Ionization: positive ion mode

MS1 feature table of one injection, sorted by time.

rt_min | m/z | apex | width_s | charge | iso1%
3.86 | 716.456 | 4.5e4 | 3 | 1 | 30
3.86 | 772.424 | 9.7e3 | 3 | 1 | 40
3.86 | 734.960 | 9.0e3 | 2 | - | -
3.86 | 698.446 | 8.8e3 | 3 | - | -
3.86 | 518.084 | 6.9e3 | 3 | - | -
3.86 | 517.833 | 6.7e3 | 2 | - | -
3.86 | 686.080 | 5.4e3 | 2 | 3 | 95
3.86 | 519.070 | 4.9e3 | 2 | 2 | 54
3.86 | 740.473 | 3.9e3 | 3 | - | -
3.86 | 866.665 | 3.8e3 | 4 | - | -
3.87 | 558.362 | 3.7e4 | 3 | 1 | 27
3.87 | 522.341 | 1.5e4 | 3 | 1 | 25
3.87 | 748.445 | 8.3e3 | 6 | 1 | 42
3.87 | 866.860 | 4.0e3 | 2 | - | -
3.87 | 699.107 | 1.1e4 | 3 | 3 | 121
3.87 | 528.839 | 7.8e3 | 2 | 2 | 61
3.87 | 530.327 | 5.5e3 | 3 | - | -
3.87 | 530.074 | 5.5e3 | 3 | 2 | 60
3.87 | 701.094 | 4.5e3 | 2 | 3 | 73
3.88 | 540.349 | 1.2e4 | 3 | - | -
3.88 | 529.090 | 7.8e3 | 3 | - | -
3.88 | 713.781 | 1.1e4 | 3 | 3 | 99
3.88 | 540.096 | 9.5e3 | 3 | - | -
3.88 | 539.845 | 7.7e3 | 3 | - | -
3.88 | 541.334 | 6.5e3 | 2 | - | -
3.89 | 541.084 | 6.4e3 | 3 | 2 | 53
3.89 | 715.435 | 4.1e3 | 2 | 3 | 121
3.90 | 550.851 | 9.9e3 | 3 | 2 | 70
3.90 | 728.458 | 9.0e3 | 2 | 3 | 134
3.90 | 552.090 | 7.6e3 | 2 | 2 | 62
3.90 | 552.340 | 7.2e3 | 2 | - | -
3.90 | 730.109 | 4.0e3 | 2 | 3 | 106
3.90 | 551.103 | 1.0e4 | 3 | - | -
3.91 | 562.110 | 1.3e4 | 2 | - | -
3.91 | 561.859 | 1.1e4 | 3 | 2 | 71
3.91 | 743.134 | 9.1e3 | 3 | 3 | 94
3.91 | 563.348 | 8.5e3 | 2 | - | -
3.91 | 563.097 | 7.5e3 | 2 | 2 | 74
3.91 | 745.120 | 4.6e3 | 2 | 3 | 67
3.91 | 562.612 | 3.9e3 | 2 | - | -
3.91 | 557.850 | 3.8e3 | 2 | - | -
3.91 | 401.152 | 1.6e4 | 2 | 1 | 23
3.91 | 784.582 | 5.9e3 | 17 | - | -
3.92 | 573.116 | 1.5e4 | 2 | - | -
3.92 | 572.863 | 1.3e4 | 2 | 2 | 76
3.92 | 574.104 | 9.2e3 | 2 | 2 | 64
3.92 | 574.355 | 9.1e3 | 2 | 1 | 37
3.92 | 757.809 | 8.9e3 | 3 | 3 | 111
3.92 | 759.795 | 4.6e3 | 2 | 3 | 69
3.92 | 568.858 | 4.5e3 | 2 | - | -
3.92 | 573.616 | 4.3e3 | 2 | - | -
3.93 | 579.865 | 5.1e3 | 2 | - | -
3.93 | 568.610 | 4.2e3 | 2 | 2 | 70
3.93 | 584.123 | 1.9e4 | 2 | - | -
3.93 | 583.874 | 1.5e4 | 2 | 2 | 89
3.93 | 585.361 | 1.1e4 | 2 | - | -
3.93 | 772.481 | 9.9e3 | 3 | 3 | 147
3.93 | 585.112 | 9.4e3 | 2 | 2 | 84
3.93 | 774.133 | 5.2e3 | 4 | 3 | 138
3.94 | 787.154 | 8.8e3 | 3 | 3 | 136
3.94 | 584.621 | 6.0e3 | 2 | - | -
3.94 | 787.602 | 5.3e3 | 12 | 1 | 43
3.94 | 595.129 | 2.2e4 | 2 | - | -
3.94 | 594.879 | 1.8e4 | 2 | 2 | 71
3.94 | 596.367 | 1.2e4 | 2 | - | -
3.94 | 596.116 | 1.0e4 | 2 | 2 | 86
3.94 | 595.631 | 6.6e3 | 2 | - | -
3.94 | 590.874 | 5.2e3 | 3 | - | -
3.94 | 597.360 | 4.7e3 | 2 | - | -
3.94 | 788.808 | 3.9e3 | 2 | 3 | 145
3.94 | 900.363 | 3.8e3 | 3 | - | -
3.94 | 590.625 | 3.8e3 | 2 | 2 | 98
3.95 | 760.583 | 2.0e4 | 18 | - | -
3.95 | 601.627 | 4.7e3 | 2 | 2 | 69
3.95 | 399.769 | 4.7e3 | 15 | 2 | 52
3.95 | 606.136 | 2.6e4 | 2 | - | -
3.95 | 605.884 | 1.9e4 | 2 | 2 | 87
3.95 | 607.375 | 1.4e4 | 2 | - | -
3.95 | 607.124 | 1.1e4 | 2 | 2 | 96
3.95 | 801.832 | 1.0e4 | 2 | 3 | 109
3.95 | 606.636 | 8.0e3 | 2 | - | -
3.95 | 601.879 | 5.7e3 | 2 | - | -
3.95 | 803.490 | 5.7e3 | 3 | 3 | 118
3.95 | 607.876 | 4.5e3 | 2 | - | -
3.96 | 618.130 | 1.5e4 | 2 | 2 | 80
3.96 | 818.158 | 5.6e3 | 3 | 3 | 102
3.96 | 608.619 | 5.0e3 | 2 | - | -
3.96 | 608.369 | 4.3e3 | 2 | 2 | 87
3.96 | 617.142 | 3.0e4 | 2 | - | -
3.96 | 616.889 | 2.3e4 | 2 | 2 | 85
3.96 | 618.383 | 1.7e4 | 3 | 1 | 30
3.96 | 816.507 | 1.1e4 | 2 | 3 | 119
3.96 | 617.641 | 9.9e3 | 3 | - | -
3.96 | 782.564 | 7.9e3 | 11 | 1 | 44
3.96 | 619.624 | 6.6e3 | 3 | - | -
3.96 | 612.884 | 6.6e3 | 3 | - | -
3.96 | 618.882 | 6.1e3 | 2 | 2 | 81
3.96 | 612.635 | 5.4e3 | 2 | 2 | 80
3.96 | 759.571 | 5.3e3 | 19 | - | -
3.96 | 780.550 | 3.9e3 | 20 | - | -
3.97 | 628.150 | 3.6e4 | 2 | - | -
3.97 | 629.136 | 1.6e4 | 3 | 2 | 81
3.97 | 831.181 | 1.4e4 | 3 | 3 | 126
3.97 | 628.651 | 1.3e4 | 2 | - | -
3.97 | 786.598 | 9.8e3 | 16 | - | -
3.97 | 506.916 | 5.4e3 | 2 | - | -
3.97 | 507.114 | 5.4e3 | 2 | - | -
3.97 | 833.505 | 5.1e3 | 3 | - | -
3.97 | 505.926 | 3.9e3 | 2 | - | -
3.97 | 627.894 | 2.8e4 | 2 | 2 | 87
3.97 | 629.385 | 1.8e4 | 3 | 1 | 31
3.97 | 890.711 | 8.5e3 | 3 | - | -
3.97 | 761.588 | 7.8e3 | 15 | - | -
3.97 | 623.891 | 7.7e3 | 2 | - | -
3.97 | 832.842 | 7.5e3 | 3 | - | -
3.97 | 833.166 | 6.9e3 | 3 | - | -
3.97 | 629.889 | 6.4e3 | 2 | 2 | 85
3.97 | 506.127 | 5.6e3 | 2 | - | -
3.98 | 639.154 | 4.0e4 | 2 | - | -
3.98 | 638.904 | 3.2e4 | 2 | 2 | 90
3.98 | 640.394 | 2.2e4 | 2 | - | -
3.98 | 640.145 | 1.8e4 | 2 | 2 | 94
3.98 | 845.860 | 1.6e4 | 2 | 3 | 136
3.98 | 639.657 | 1.3e4 | 2 | - | -
3.98 | 514.932 | 9.3e3 | 2 | - | -
3.98 | 515.921 | 9.3e3 | 2 | - | -
3.98 | 847.510 | 9.1e3 | 2 | 3 | 98
3.98 | 630.635 | 8.5e3 | 2 | - | -
3.98 | 640.894 | 7.4e3 | 2 | - | -
3.98 | 514.730 | 7.3e3 | 2 | - | -
3.98 | 515.133 | 6.3e3 | 2 | - | -
3.98 | 516.123 | 6.2e3 | 2 | 1 | 50
3.98 | 635.151 | 5.2e3 | 2 | - | -
3.98 | 511.526 | 5.0e3 | 2 | - | -
3.98 | 516.715 | 4.5e3 | 2 | - | -
3.98 | 624.140 | 4.4e3 | 2 | - | -
3.98 | 512.518 | 3.9e3 | 2 | - | -
3.98 | 634.898 | 9.0e3 | 3 | - | -
3.98 | 797.108 | 8.3e3 | 2 | - | -
3.98 | 641.640 | 8.1e3 | 3 | - | -
3.98 | 515.720 | 7.6e3 | 3 | - | -
3.98 | 525.721 | 6.0e3 | 2 | - | -
3.98 | 521.121 | 5.6e3 | 2 | - | -
3.98 | 525.128 | 4.9e3 | 2 | - | -
3.98 | 516.917 | 4.5e3 | 3 | - | -
3.99 | 649.911 | 3.7e4 | 2 | 2 | 98
3.99 | 651.398 | 2.7e4 | 2 | - | -
3.99 | 651.148 | 2.1e4 | 2 | 2 | 92
3.99 | 860.534 | 2.0e4 | 2 | 3 | 130
3.99 | 650.662 | 1.7e4 | 2 | - | -
3.99 | 524.726 | 1.4e4 | 3 | - | -
3.99 | 523.938 | 1.2e4 | 2 | - | -
3.99 | 523.535 | 1.2e4 | 2 | - | -
3.99 | 524.526 | 1.2e4 | 2 | - | -
3.99 | 645.905 | 1.0e4 | 3 | - | -
3.99 | 862.185 | 9.5e3 | 3 | 3 | 129
3.99 | 524.929 | 9.4e3 | 2 | - | -
3.99 | 651.902 | 8.9e3 | 2 | - | -
3.99 | 520.331 | 7.8e3 | 2 | - | -
3.99 | 645.652 | 7.0e3 | 2 | 2 | 97
3.99 | 524.139 | 5.9e3 | 2 | - | -
3.99 | 520.130 | 5.6e3 | 2 | - | -
3.99 | 521.322 | 5.1e3 | 2 | - | -
3.99 | 520.532 | 4.8e3 | 2 | - | -
3.99 | 662.406 | 3.4e4 | 3 | 1 | 30
3.99 | 662.159 | 2.6e4 | 3 | 2 | 97
3.99 | 661.670 | 2.3e4 | 3 | - | -
3.99 | 533.532 | 2.3e4 | 3 | 1 | 54
3.99 | 532.341 | 1.9e4 | 3 | - | -
3.99 | 533.733 | 1.5e4 | 3 | - | -
3.99 | 662.909 | 1.3e4 | 3 | 2 | 81
3.99 | 656.910 | 1.2e4 | 3 | - | -
3.99 | 652.648 | 9.7e3 | 3 | - | -
3.99 | 656.660 | 8.9e3 | 3 | 2 | 95
3.99 | 529.336 | 7.9e3 | 2 | - | -
3.99 | 533.933 | 7.1e3 | 2 | - | -
3.99 | 529.925 | 5.9e3 | 2 | - | -
3.99 | 657.411 | 3.9e3 | 2 | - | -
4.00 | 671.923 | 4.8e4 | 2 | 2 | 125
4.00 | 660.917 | 4.3e4 | 3 | 2 | 105
4.00 | 541.550 | 2.8e4 | 3 | - | -
4.00 | 532.543 | 2.7e4 | 3 | - | -
4.00 | 532.742 | 1.9e4 | 3 | - | -
4.00 | 533.330 | 1.8e4 | 3 | - | -
4.00 | 663.653 | 1.3e4 | 3 | - | -
4.00 | 876.864 | 1.2e4 | 3 | 3 | 125
4.00 | 529.136 | 1.1e4 | 3 | - | -
4.00 | 530.125 | 8.4e3 | 2 | - | -
4.00 | 688.645 | 8.3e3 | 3 | - | -
4.00 | 534.327 | 8.2e3 | 3 | - | -
4.00 | 534.727 | 7.7e3 | 2 | - | -
4.00 | 528.935 | 7.6e3 | 3 | - | -
4.00 | 530.328 | 4.8e3 | 2 | - | -
4.00 | 673.415 | 4.6e4 | 2 | 1 | 26
4.00 | 541.348 | 3.9e4 | 2 | - | -
4.00 | 673.162 | 3.3e4 | 2 | 2 | 88
4.00 | 542.338 | 3.1e4 | 2 | 1 | 51
4.00 | 889.886 | 3.0e4 | 3 | 3 | 149
4.00 | 672.674 | 2.8e4 | 2 | - | -
4.00 | 541.146 | 2.7e4 | 2 | - | -
